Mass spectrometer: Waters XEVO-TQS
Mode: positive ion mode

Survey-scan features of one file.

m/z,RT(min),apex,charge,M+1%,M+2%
798.639,9.45,9.6e6,-,-,-
798.767,9.45,8.1e6,-,-,-
758.699,9.50,2.2e7,-,-,-
758.571,9.50,1.9e7,-,-,-
759.659,9.50,1.8e7,-,-,-
759.595,9.50,1.7e7,-,-,-
516.746,9.50,1.1e7,-,-,-
799.023,9.50,9.9e6,-,-,-
584.085,9.50,7.6e6,-,-,-
516.810,9.50,7.4e6,-,-,-
542.606,9.55,1.1e7,-,-,-
832.178,9.55,1.1e7,-,-,-
542.542,9.55,9.3e6,-,-,-
542.670,9.55,8.5e6,-,-,-
542.286,9.61,1.1e7,-,-,-
831.986,9.61,1.1e7,-,-,-
542.478,9.61,1.1e7,-,-,-
542.414,9.61,1.1e7,-,-,-
832.050,9.61,1.0e7,-,-,-
832.754,9.61,9.9e6,-,-,-
542.350,9.61,9.7e6,-,-,-
542.158,9.61,9.6e6,-,-,-
832.114,9.61,9.2e6,-,-,-
832.626,9.61,8.8e6,-,-,-
542.094,9.61,8.2e6,-,-,-
571.347,9.66,1.1e7,-,-,-
542.222,9.66,8.9e6,-,-,-
571.539,9.66,8.1e6,-,-,-
570.195,9.71,2.0e7,-,-,-
570.259,9.71,1.9e7,-,-,-
570.579,9.71,1.8e7,-,-,-
570.067,9.71,1.8e7,-,-,-
570.707,9.71,1.6e7,-,-,-
570.835,9.71,1.3e7,-,-,-
569.939,9.71,1.2e7,-,-,-
571.219,9.71,1.0e7,-,-,-
750.378,9.71,9.7e6,-,-,-
570.515,9.76,2.1e7,-,-,-
570.131,9.76,2.1e7,-,-,-
570.643,9.76,2.0e7,-,-,-
570.771,9.76,1.5e7,-,-,-
571.411,9.76,1.1e7,-,-,-
571.475,9.76,1.0e7,-,-,-
571.027,9.76,9.8e6,-,-,-
571.091,9.76,9.7e6,-,-,-
570.003,9.82,1.6e7,-,-,-
570.899,9.82,9.7e6,-,-,-
666.720,9.87,9.7e6,-,-,-
609.817,9.87,9.0e6,-,-,-
606.424,9.87,8.0e6,-,-,-
752.490,9.92,8.7e6,-,-,-
518.410,9.97,9.4e6,-,-,-
752.618,9.97,9.1e6,-,-,-
685.027,9.97,8.8e6,-,-,-
540.174,9.97,7.7e6,-,-,-
754.538,10.03,1.1e7,-,-,-
584.661,10.03,9.3e6,-,-,-
474.306,10.03,9.2e6,-,-,-
628.379,10.03,8.5e6,-,-,-
474.562,10.08,7.9e6,-,-,-
798.383,10.13,1.1e7,-,-,-
752.426,10.13,1.0e7,-,-,-
754.666,10.13,9.1e6,-,-,-
606.168,10.13,8.1e6,-,-,-
496.326,10.13,8.0e6,-,-,-
754.474,10.19,1.3e7,-,-,-
754.602,10.19,1.2e7,-,-,-
445.757,10.19,1.1e7,-,-,-
446.525,10.19,9.8e6,-,-,-
794.670,10.19,9.0e6,-,-,-
606.552,10.19,8.4e6,-,-,-
794.607,10.24,1.1e7,-,-,-
794.351,10.24,1.1e7,-,-,-
794.543,10.24,1.1e7,-,-,-
794.478,10.24,1.1e7,-,-,-
794.799,10.24,1.0e7,-,-,-
610.137,10.24,9.9e6,-,-,-
609.689,10.24,9.3e6,-,-,-
820.145,10.29,1.1e7,-,-,-
794.222,10.29,1.1e7,-,-,-
534.669,10.29,1.1e7,-,-,-
820.657,10.29,1.1e7,-,-,-
794.286,10.29,1.1e7,-,-,-
820.273,10.29,1.0e7,-,-,-
794.735,10.29,9.6e6,-,-,-
487.941,10.29,9.5e6,-,-,-
490.629,10.29,8.5e6,-,-,-
797.935,10.34,1.1e7,-,-,-
610.073,10.34,1.0e7,-,-,-
578.708,10.34,1.0e7,-,-,-
578.836,10.34,9.3e6,-,-,-
610.201,10.34,9.2e6,-,-,-
562.129,10.40,1.1e7,-,-,-
808.560,10.40,1.1e7,-,-,-
808.112,10.40,1.1e7,-,-,-
711.270,10.40,1.0e7,-,-,-
820.209,10.40,1.0e7,-,-,-
609.753,10.40,1.0e7,-,-,-
609.881,10.40,8.9e6,-,-,-
496.262,10.45,1.3e7,-,-,-
